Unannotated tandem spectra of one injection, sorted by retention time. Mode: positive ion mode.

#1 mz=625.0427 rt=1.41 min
623.0312 / 0.173
622.0291 / 1.000
558.0167 / 0.043
540.0069 / 0.126
477.9886 / 0.044
393.9734 / 0.031

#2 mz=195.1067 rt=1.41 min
170.9125 / 0.076
169.1385 / 0.134
168.0538 / 0.084
156.9752 / 0.136
152.9536 / 0.123
136.0437 / 0.078
135.0721 / 0.056
135.0442 / 1.000
134.9432 / 0.074
133.0701 / 0.071
132.9711 / 0.100
132.9292 / 0.087
126.0519 / 0.082
116.0053 / 0.087
109.0529 / 0.104
107.0498 / 0.647
105.0718 / 0.106
104.9487 / 0.058
98.0635 / 0.097
77.0405 / 0.043

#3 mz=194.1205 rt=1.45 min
194.1173 / 0.129
192.0927 / 0.058
168.9256 / 0.078
151.0520 / 0.050
148.0921 / 0.078
137.9755 / 0.047
136.0462 / 0.091
135.0443 / 1.000
129.0057 / 0.082
120.0813 / 0.037
116.9344 / 0.048
109.9875 / 0.060
108.9420 / 0.068
107.0493 / 0.166
105.0681 / 0.062
102.9676 / 0.048
82.9322 / 0.065

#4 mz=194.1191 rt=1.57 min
194.1152 / 0.043
174.9803 / 0.053
174.9464 / 0.054
167.9198 / 0.047
161.0869 / 0.044
160.9087 / 0.050
156.9736 / 0.036
154.9504 / 0.044
152.9495 / 0.056
137.0328 / 0.056
136.9284 / 0.042
136.0493 / 0.038
135.0434 / 1.000
134.0703 / 0.056
123.0895 / 0.051
116.0749 / 0.032
108.9881 / 0.046
108.9620 / 0.043
107.0502 / 0.259
105.0454 / 0.050
99.9094 / 0.036
98.0611 / 0.125
97.9898 / 0.049
96.9440 / 0.061
90.9062 / 0.046
84.9603 / 0.065
84.9401 / 0.038

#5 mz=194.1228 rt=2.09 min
180.9081 / 0.085
162.9033 / 0.051
151.1738 / 0.043
149.0274 / 0.079
146.0266 / 0.075
141.9665 / 0.063
141.0635 / 0.077
140.0303 / 0.047
136.0450 / 0.163
135.0444 / 1.000
129.0293 / 0.081
114.9099 / 0.053
108.0544 / 0.091
107.0503 / 0.405
106.9041 / 0.134
98.9842 / 0.094
98.0582 / 0.051

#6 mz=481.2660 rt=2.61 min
481.2620 / 1.000
447.8006 / 0.116
441.3259 / 0.113
434.8045 / 0.087
433.0084 / 0.106
398.1049 / 0.075
373.8841 / 0.099
368.9202 / 0.063
353.0124 / 0.106
352.8070 / 0.075
344.9045 / 0.108
321.0831 / 0.065
314.0104 / 0.137
286.8670 / 0.072
278.8576 / 0.077
268.9026 / 0.082
264.9202 / 0.118
259.0852 / 0.120
248.1215 / 0.152
229.8851 / 0.065
226.9213 / 0.099
223.0641 / 0.077
215.0620 / 0.077
210.0895 / 0.092
206.9276 / 0.104
199.0202 / 0.070
189.9253 / 0.099
186.9494 / 0.094
162.9925 / 0.106
139.0848 / 0.087
120.0799 / 0.087
112.9924 / 0.075
110.0690 / 0.137
98.0621 / 0.137
84.0791 / 0.099
80.9484 / 0.089

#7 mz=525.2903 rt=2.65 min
525.2861 / 1.000
486.8046 / 0.093
481.1535 / 0.047
464.8165 / 0.082
454.7176 / 0.086
421.8575 / 0.047
419.8293 / 0.056
414.8597 / 0.112
412.2591 / 0.077
388.9789 / 0.054
374.9969 / 0.093
360.3227 / 0.098
358.9066 / 0.093
353.3665 / 0.107
341.0857 / 0.072
333.1277 / 0.089
332.0359 / 0.128
331.2201 / 0.065
313.2044 / 0.124
284.8912 / 0.082
280.9135 / 0.079
280.8714 / 0.198
252.1211 / 0.089
231.9243 / 0.082
200.0799 / 0.110
193.0614 / 0.079
84.9612 / 0.096
80.9481 / 0.089

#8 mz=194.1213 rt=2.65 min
194.1201 / 0.136
183.0331 / 0.051
172.9240 / 0.062
164.9628 / 0.034
164.0634 / 0.044
151.0280 / 0.048
136.0550 / 0.074
135.0452 / 1.000
130.9992 / 0.050
126.0278 / 0.069
124.0515 / 0.034
122.9113 / 0.054
108.0519 / 0.061
107.0486 / 0.463
106.0741 / 0.066

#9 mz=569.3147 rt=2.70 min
569.3141 / 1.000
567.0033 / 0.242
548.1105 / 0.091
507.7733 / 0.069
499.8011 / 0.077
468.9842 / 0.088
465.0269 / 0.099
444.3216 / 0.137
442.8346 / 0.093
439.1464 / 0.110
434.8856 / 0.069
427.8334 / 0.074
415.9393 / 0.091
406.8461 / 0.082
388.9806 / 0.091
388.9518 / 0.110
343.1522 / 0.071
328.7957 / 0.093
325.0610 / 0.137
322.3575 / 0.151
311.1956 / 0.157
280.9897 / 0.159
272.1315 / 0.091
271.1179 / 0.107
268.0899 / 0.080
262.1416 / 0.113
260.9560 / 0.104
246.9637 / 0.096
240.1504 / 0.063
237.1272 / 0.115
220.9330 / 0.085
201.9494 / 0.121
193.0802 / 0.091
181.1093 / 0.080
161.0141 / 0.096
91.0579 / 0.173

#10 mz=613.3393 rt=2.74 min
613.3368 / 1.000
597.7316 / 0.068
541.1754 / 0.059
531.5061 / 0.059
527.1666 / 0.086
520.9535 / 0.086
477.2292 / 0.064
463.8699 / 0.127
460.8452 / 0.073
458.8604 / 0.100
436.7277 / 0.076
429.8807 / 0.068
413.0359 / 0.066
412.0401 / 0.086
408.9239 / 0.127
405.9994 / 0.115
404.8649 / 0.073
380.9216 / 0.071
378.2340 / 0.110
370.8780 / 0.093
363.1217 / 0.147
356.9630 / 0.086
346.8290 / 0.073
345.9522 / 0.095
342.8959 / 0.083
295.8871 / 0.095
259.0981 / 0.103
252.1395 / 0.115
243.0466 / 0.098
224.9968 / 0.064
213.0876 / 0.115
209.1137 / 0.144
145.0874 / 0.073
140.0664 / 0.139
127.0720 / 0.112
115.0859 / 0.066

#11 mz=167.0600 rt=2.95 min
159.0331 / 0.056
148.9824 / 0.102
125.9976 / 0.100
124.0873 / 0.046
104.0617 / 0.088
102.9663 / 0.098
88.9064 / 0.069
84.9600 / 1.000

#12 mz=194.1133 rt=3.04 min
179.9904 / 0.041
170.9513 / 0.059
169.0543 / 0.146
156.0363 / 0.089
136.0476 / 0.181
135.0438 / 0.613
134.9189 / 0.048
129.0683 / 0.068
126.9380 / 0.062
123.0359 / 0.057
113.9091 / 0.050
112.9914 / 0.050
108.0527 / 0.055
107.0494 / 1.000
105.0688 / 0.080
101.9497 / 0.057
86.0576 / 0.060

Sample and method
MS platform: maXis
Run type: pooled QC
Method: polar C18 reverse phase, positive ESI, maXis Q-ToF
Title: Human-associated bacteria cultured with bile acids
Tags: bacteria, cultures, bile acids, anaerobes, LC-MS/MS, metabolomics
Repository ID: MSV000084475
